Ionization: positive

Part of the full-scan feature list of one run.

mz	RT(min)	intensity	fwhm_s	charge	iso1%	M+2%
680.401	4.20	3.1e4	2	-	-	-
686.901	4.20	2.9e4	1	-	-	-
589.342	4.20	2.8e4	2	-	-	-
598.347	4.20	2.8e4	2	-	-	-
604.351	4.20	2.8e4	2	-	-	-
682.924	4.20	2.8e4	2	3	199	-
597.500	4.20	2.7e4	2	-	-	-
815.101	4.20	2.6e4	1	-	-	-
585.489	4.20	2.6e4	1	-	-	-
696.926	4.20	2.6e4	3	3	188	-
692.404	4.20	2.5e4	2	-	-	-
592.340	4.20	2.5e4	3	-	-	-
594.650	4.21	6.9e4	2	-	-	-
689.758	4.21	6.6e4	2	2	49	-
594.509	4.21	6.4e4	2	-	-	-
600.940	4.21	5.5e4	3	-	-	-
600.659	4.21	5.2e4	2	-	-	-
594.361	4.21	5.0e4	3	-	-	-
594.083	4.21	4.7e4	2	-	-	-
696.271	4.21	4.7e4	2	2	68	-
599.667	4.21	4.6e4	2	-	-	-
689.109	4.21	4.5e4	2	-	-	-
690.095	4.21	4.0e4	2	-	-	-
590.801	4.21	3.8e4	2	-	-	-
605.666	4.21	3.8e4	2	-	-	-
689.595	4.21	3.7e4	2	3	148	-
690.925	4.21	3.6e4	2	-	-	-
593.102	4.21	3.6e4	2	-	-	-
600.515	4.21	3.4e4	2	-	-	-
696.618	4.21	3.3e4	2	-	-	-
823.109	4.21	3.2e4	2	-	-	-
823.311	4.21	3.2e4	2	-	-	-
601.349	4.21	3.2e4	2	-	-	-
592.954	4.21	3.1e4	1	-	-	-
599.382	4.21	3.0e4	2	-	-	-
832.120	4.21	3.0e4	2	-	-	-
598.498	4.21	2.9e4	2	-	-	-
589.493	4.21	2.9e4	2	-	-	-
593.372	4.21	2.8e4	2	-	-	-
595.077	4.21	2.7e4	2	-	-	-
824.509	4.21	2.6e4	2	-	-	-
603.943	4.21	2.5e4	2	-	-	-
832.912	4.21	2.5e4	2	-	-	-
602.348	4.21	2.4e4	3	-	-	-
691.402	4.21	2.3e4	1	-	-	-
700.931	4.21	2.2e4	2	-	-	-
605.350	4.21	1.8e4	2	-	-	-
606.377	4.21	6.7e4	2	1	63	-
600.805	4.21	5.7e4	2	-	-	-
600.230	4.21	5.7e4	2	-	-	-
612.670	4.21	5.4e4	2	-	-	-
599.953	4.21	5.3e4	2	-	-	-
605.813	4.21	4.8e4	2	-	-	-
601.500	4.21	4.6e4	2	-	-	-
607.232	4.21	4.5e4	2	-	-	-
599.524	4.21	4.5e4	2	-	-	-
601.648	4.21	4.5e4	2	-	-	-
704.432	4.21	4.2e4	2	3	90	-
703.778	4.21	4.2e4	2	2	82	-
613.664	4.21	3.9e4	2	-	-	-
704.604	4.21	3.9e4	2	-	-	-
696.436	4.21	3.8e4	2	3	84	-
607.506	4.21	3.8e4	1	-	-	-
605.960	4.21	3.7e4	2	-	-	-
597.806	4.21	3.7e4	2	-	-	-
606.811	4.21	3.6e4	2	-	-	-
705.271	4.21	3.4e4	2	-	-	-
606.947	4.21	3.4e4	3	-	-	-
824.109	4.21	3.3e4	2	-	-	-
606.235	4.21	3.3e4	2	-	-	-
697.926	4.21	3.2e4	3	-	-	-
599.807	4.21	3.2e4	2	-	-	-
833.111	4.21	3.2e4	1	-	-	-
705.427	4.21	3.0e4	2	-	-	-
607.657	4.21	2.9e4	2	-	-	-
840.719	4.21	2.5e4	1	-	-	-
712.607	4.21	2.4e4	2	-	-	-
841.917	4.21	2.4e4	2	-	-	-
831.922	4.21	2.2e4	2	-	-	-
832.318	4.21	2.2e4	2	-	-	-
609.664	4.21	2.1e4	2	-	-	-
701.410	4.21	1.9e4	3	-	-	-
606.112	4.21	1.9e4	2	-	-	-
841.124	4.21	1.7e4	2	-	-	-
702.412	4.21	1.7e4	1	-	-	-
612.814	4.22	6.7e4	2	1	40	-
606.522	4.22	5.6e4	2	-	-	-
613.522	4.22	4.5e4	2	-	-	-
611.964	4.22	4.5e4	2	-	-	-
612.966	4.22	4.2e4	2	1	44	-
711.775	4.22	3.9e4	2	1	72	-
607.092	4.22	3.9e4	2	-	-	-
711.941	4.22	3.5e4	3	-	-	-
612.115	4.22	3.5e4	2	-	-	-
618.816	4.22	3.3e4	2	-	-	-
612.522	4.22	3.0e4	2	-	-	-
616.515	4.22	2.9e4	2	-	-	-
612.265	4.22	2.5e4	2	-	-	-
719.934	4.22	2.3e4	2	-	-	-
850.718	4.22	2.3e4	2	-	-	-
617.361	4.22	2.3e4	2	-	-	-
619.387	4.22	2.2e4	2	-	-	-
711.127	4.22	2.2e4	2	-	-	-
618.266	4.22	2.1e4	2	-	-	-
842.115	4.22	2.0e4	2	-	-	-
840.923	4.22	2.0e4	2	-	-	-
614.507	4.22	1.9e4	2	-	-	-
859.521	4.22	1.9e4	1	1	69	-
622.812	4.22	1.7e4	2	-	-	-
617.508	4.22	1.7e4	2	-	-	-
615.359	4.22	1.7e4	1	-	-	-
849.932	4.22	1.6e4	2	-	-	-
113.963	4.22	1.5e4	77	-	-	-
619.243	4.23	3.6e4	2	-	-	-
619.813	4.23	3.6e4	2	-	-	-
620.364	4.23	2.8e4	2	1	56	74
719.108	4.23	2.8e4	2	3	80	-
726.452	4.23	2.7e4	2	-	-	-
719.285	4.23	2.7e4	2	2	57	-
718.285	4.23	2.6e4	2	3	93	-
625.672	4.23	2.6e4	2	-	-	-
615.963	4.23	2.1e4	2	-	-	-
626.515	4.23	2.0e4	2	-	-	-
626.241	4.23	2.0e4	2	-	-	-
618.388	4.23	1.9e4	2	-	-	-
624.971	4.23	1.9e4	2	-	-	-
726.288	4.23	1.9e4	2	-	-	-
868.331	4.23	1.6e4	2	-	-	-
867.344	4.23	1.4e4	2	-	-	-
625.389	4.23	3.6e4	2	-	-	-
625.246	4.23	3.5e4	2	-	-	-
626.096	4.23	3.2e4	2	-	-	-
625.819	4.23	2.9e4	2	-	-	-
632.387	4.23	2.4e4	1	-	-	-
630.980	4.23	2.3e4	2	-	-	-
718.451	4.23	2.3e4	2	2	78	-
632.533	4.23	2.2e4	2	-	-	-
637.822	4.23	2.1e4	2	-	-	-
726.612	4.23	2.1e4	2	-	-	-
630.826	4.23	2.0e4	2	-	-	-
733.947	4.23	1.5e4	2	-	-	-
632.099	4.23	1.5e4	2	-	-	-
733.787	4.23	1.5e4	2	-	-	-
627.365	4.23	1.4e4	1	-	-	-
632.953	4.23	1.3e4	1	-	-	-
625.962	4.24	2.9e4	2	-	-	-
631.824	4.24	2.7e4	2	-	-	-
638.677	4.24	2.2e4	1	-	-	-
632.244	4.24	2.2e4	2	-	-	-
644.257	4.24	1.7e4	2	-	-	-
638.536	4.24	1.7e4	2	-	-	-
631.124	4.24	1.6e4	2	-	-	-
631.392	4.24	1.6e4	2	-	-	-
637.399	4.24	1.4e4	2	-	-	-
637.129	4.24	1.4e4	2	-	-	-
644.964	4.24	1.4e4	2	-	-	-
635.521	4.24	1.2e4	1	-	-	-
741.293	4.24	1.2e4	2	-	-	-
643.695	4.24	1.2e4	2	-	-	-
644.401	4.24	1.4e4	2	-	-	-
644.834	4.24	1.1e4	2	-	-	-
272.933	4.24	1.0e4	19	-	-	-
566.606	4.24	9.3e3	2	-	-	-
649.837	4.24	8.3e3	2	-	-	-
656.841	4.25	1.1e4	2	-	-	-
651.256	4.25	9.3e3	2	-	-	-
572.349	4.25	8.2e3	2	-	-	-
658.384	4.25	7.0e3	1	-	-	-
290.072	4.26	1.0e4	4	-	-	-
470.132	4.27	5.6e3	2	-	-	-
472.134	4.27	5.3e3	2	-	-	-
479.141	4.28	2.8e4	3	1	20	107
237.002	4.28	6.2e3	3	-	-	-
439.163	4.28	5.8e3	2	-	-	-
202.216	4.28	9.1e3	2	-	-	-
398.339	4.29	6.0e3	2	-	-	-
177.952	4.29	5.4e3	11	-	-	-
987.990	4.30	8.1e3	2	-	-	-
987.741	4.30	6.9e3	2	2	102	-
261.110	4.31	5.6e4	3	-	-	-
262.110	4.31	6.8e3	4	-	-	-
262.236	4.34	1.4e4	2	-	-	-
232.924	4.37	6.3e3	3	-	-	-
412.284	4.38	9.6e3	2	-	-	-
430.294	4.38	7.1e3	3	-	-	-
252.633	4.38	5.9e3	2	-	-	-
414.300	4.38	5.6e3	3	-	-	-
246.151	4.40	3.0e4	4	-	-	-
185.114	4.42	6.5e3	15	-	-	-
236.999	4.42	5.8e3	6	-	-	-
181.085	4.43	7.3e3	2	-	-	-
177.949	4.43	5.3e3	3	-	-	-
128.019	4.44	1.1e4	123	-	-	-
255.945	4.45	1.2e4	4	-	-	-
126.993	4.48	5.3e3	2	-	-	-
927.345	4.50	6.9e3	4	-	-	-
927.473	4.51	6.1e3	4	-	-	-
279.093	4.51	5.9e4	2	-	-	-
298.041	4.51	4.8e4	2	-	-	-
241.978	4.51	2.6e4	2	-	-	-
